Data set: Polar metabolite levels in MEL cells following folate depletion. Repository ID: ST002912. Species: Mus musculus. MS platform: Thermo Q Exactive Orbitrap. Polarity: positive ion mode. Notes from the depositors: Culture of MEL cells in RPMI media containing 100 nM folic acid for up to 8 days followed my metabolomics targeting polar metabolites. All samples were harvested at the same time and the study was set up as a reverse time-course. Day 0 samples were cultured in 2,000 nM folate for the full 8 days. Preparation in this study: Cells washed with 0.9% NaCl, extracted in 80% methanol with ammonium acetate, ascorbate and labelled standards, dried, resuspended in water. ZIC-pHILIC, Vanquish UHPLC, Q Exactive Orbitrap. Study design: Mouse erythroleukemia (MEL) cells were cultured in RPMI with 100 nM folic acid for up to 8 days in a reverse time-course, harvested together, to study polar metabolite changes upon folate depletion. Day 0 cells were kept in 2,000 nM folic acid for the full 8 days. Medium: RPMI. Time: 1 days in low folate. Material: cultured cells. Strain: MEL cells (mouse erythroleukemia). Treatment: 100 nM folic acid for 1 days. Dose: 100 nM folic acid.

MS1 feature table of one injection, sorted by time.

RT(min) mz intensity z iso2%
7.63 432.237 8.4e4 - -
7.63 290.196 7.8e4 - -
7.63 304.248 6.8e4 - -
7.63 281.113 6.1e4 - -
7.63 367.149 5.8e4 - -
7.65 263.076 2.8e5 - -
7.65 404.148 2.7e5 1 -
7.65 261.054 8.0e4 - -
7.67 147.044 6.0e5 - -
7.67 119.049 5.2e5 - -
7.67 431.384 2.6e5 1 -
7.67 171.075 2.0e5 - -
7.67 226.045 1.9e5 - -
7.67 189.179 1.9e5 - -
7.67 204.063 1.5e5 - -
7.67 173.081 1.4e5 - -
7.67 103.955 1.4e5 - -
7.67 230.139 1.2e5 - -
7.67 194.113 1.2e5 - -
7.67 234.097 1.0e5 - -
7.67 455.170 1.0e5 - -
7.67 308.134 1.0e5 - -
7.67 150.112 9.3e4 - -
7.67 251.981 8.1e4 - -
7.67 444.140 7.8e4 - -
7.67 87.092 7.5e4 - -
7.67 371.128 7.0e4 - -
7.67 304.150 6.8e4 - -
7.67 158.081 6.6e4 - -
7.67 421.335 6.5e4 - -
7.67 312.253 6.3e4 - -
7.67 403.171 5.9e4 - -
7.71 229.154 4.3e5 - -
7.71 273.253 3.8e5 - -
7.71 130.067 2.8e5 - -
7.71 156.074 2.6e5 - -
7.71 214.180 2.4e5 - -
7.71 127.076 2.0e5 - -
7.71 708.511 1.9e5 - -
7.71 182.073 1.7e5 - -
7.71 252.144 1.3e5 - -
7.71 170.092 1.0e5 - -
7.71 647.458 9.1e4 - -
7.71 576.410 8.9e4 - -
7.71 288.202 8.5e4 - -
7.71 166.097 8.1e4 - -
7.71 300.645 7.8e4 - -
7.71 117.138 7.2e4 - -
7.71 286.212 7.2e4 - -
7.71 260.197 7.0e4 - -
7.75 364.117 3.8e5 1 -
7.75 436.341 2.4e5 1 -
7.75 123.055 2.2e5 - -
7.75 146.081 1.9e5 - -
7.75 189.087 1.4e5 - -
7.75 460.269 1.1e5 - -
7.75 331.161 1.1e5 - -
7.75 255.008 1.0e5 - -
7.75 217.191 1.0e5 - -
7.75 212.164 9.5e4 - -
7.75 259.238 7.9e4 - -
7.75 348.140 7.1e4 - -
7.75 156.987 6.3e4 - -
7.75 787.602 5.9e4 - -
7.79 125.071 1.5e5 - -
7.79 143.040 8.8e4 - -
7.79 435.208 7.5e4 - -
7.79 151.012 5.8e4 - -
7.82 235.128 2.6e5 - -
7.82 313.143 1.2e5 - -
7.82 160.097 8.7e4 - -
7.82 175.119 6.1e4 - -
7.86 217.155 1.0e5 - -
7.86 171.185 6.6e4 - -
7.86 211.200 5.7e4 - -
7.90 224.058 2.9e5 - -
7.90 417.209 1.9e5 - -
7.90 369.213 1.7e5 - -
7.90 170.117 7.6e4 - -
7.90 247.057 7.1e4 - -
7.90 457.191 7.1e4 - -
7.90 168.065 6.8e4 - -
7.90 152.057 6.8e4 - -
7.90 416.554 5.6e4 - -
7.92 358.201 7.3e4 - -
7.94 404.130 2.2e5 1 -
7.94 324.216 1.1e5 - -
7.94 428.275 1.0e5 - -
7.94 105.954 7.1e4 - -
7.94 359.204 6.3e4 - -
7.94 153.051 6.0e4 - -
7.96 405.570 1.8e5 2 -
7.96 261.144 1.0e5 - -
7.98 257.026 1.4e5 - -
7.98 149.013 1.2e5 - -
7.98 371.113 1.2e5 1 -
7.98 832.113 1.2e5 - -
7.98 218.113 8.6e4 - -
7.98 253.129 8.5e4 - -
7.98 126.055 7.9e4 - -
7.98 222.043 7.0e4 - -
7.98 146.117 6.9e4 - -
7.98 331.002 6.2e4 - -
7.98 424.543 5.7e4 - -
8.00 403.182 5.7e4 - -
8.02 366.132 6.9e5 - -
8.02 171.132 8.4e4 - -
8.02 184.073 6.8e4 - -
8.05 186.076 3.1e5 - -
8.05 229.199 1.3e5 - -
8.05 266.069 7.8e4 - -
8.05 383.103 6.7e4 - -
8.05 341.145 6.2e4 - -
8.07 401.114 2.3e5 1 -
8.07 362.086 1.5e5 1 -
8.07 274.187 8.5e4 - -
8.07 367.136 7.8e4 - -
8.07 316.114 7.3e4 - -
8.09 172.133 3.5e5 - -
8.09 89.034 2.0e5 - -
8.09 264.107 1.2e5 - -
8.09 236.998 1.0e5 - -
8.09 252.108 7.0e4 - -
8.09 284.135 6.9e4 - -
8.09 236.014 6.8e4 - -
8.11 360.977 9.3e4 - -
8.13 198.089 7.5e5 - -
8.13 128.107 3.9e5 - -
8.13 147.022 2.4e5 - -
8.13 230.006 2.3e5 - -
8.13 415.042 2.3e5 - -
8.13 190.064 2.0e5 - -
8.13 951.043 1.8e5 - -
8.13 238.180 7.1e4 - -
8.13 175.119 6.2e4 - -
8.17 249.108 1.5e5 - -
8.17 123.040 1.4e5 - -
8.21 200.164 2.0e5 - -
8.21 188.035 1.3e5 - -
8.21 355.233 9.5e4 - -
8.21 128.953 8.5e4 - -
8.21 144.138 6.7e4 - -
8.21 148.025 6.6e4 - -
8.21 295.023 5.9e4 - -
8.23 318.129 1.6e5 - -
8.25 172.067 7.1e5 - -
8.25 236.149 2.0e5 - -
8.25 950.931 1.9e5 - -
8.25 358.979 1.7e5 - -
8.25 139.018 1.7e5 - -
8.25 950.709 1.6e5 - -
8.25 243.108 8.8e4 - -
8.25 147.168 8.4e4 - -
8.25 195.088 7.8e4 - -
8.25 149.027 7.6e4 - -
8.25 218.077 7.4e4 - -
8.25 216.098 6.5e4 - -
8.29 306.147 1.7e5 - -
8.29 245.042 1.6e5 - -
8.29 306.114 1.4e5 - -
8.29 950.821 1.4e5 - -
8.32 410.103 1.1e5 1 -
8.32 950.596 8.9e4 - -
8.32 224.113 8.6e4 - -
8.32 332.125 7.6e4 - -
8.32 231.145 7.0e4 - -
8.32 322.123 7.0e4 - -
8.36 288.118 5.7e5 1 15
8.36 380.112 3.7e5 1 -
8.36 257.153 1.1e5 - -
8.36 174.076 8.5e4 - -
8.36 218.987 6.2e4 - -
8.36 354.140 5.6e4 - -
8.38 429.208 7.1e4 - -
8.40 203.102 5.8e5 - -
8.40 279.118 5.2e5 1 -
8.40 230.027 3.4e5 - -
8.40 106.086 3.1e5 - -
8.40 402.093 2.8e5 1 -
8.40 666.131 2.1e5 1 -
8.40 425.169 1.8e5 - -
8.40 406.131 1.7e5 1 -
8.40 343.161 1.3e5 - -
8.40 247.128 1.1e5 - -
8.40 289.248 1.1e5 - -
8.40 227.102 1.0e5 - -
8.40 245.113 1.0e5 - -
8.40 75.100 9.7e4 - -
8.40 221.113 9.4e4 - -
8.40 246.001 9.1e4 - -
8.40 285.004 7.3e4 - -
8.40 373.013 7.3e4 - -
8.40 306.995 7.1e4 - -
8.40 172.097 6.8e4 - -
8.40 158.081 6.5e4 - -
8.40 178.123 6.3e4 - -
8.40 191.111 6.2e4 - -
8.40 418.067 6.1e4 - -
8.40 168.077 5.7e4 - -
8.42 347.016 9.3e4 - -
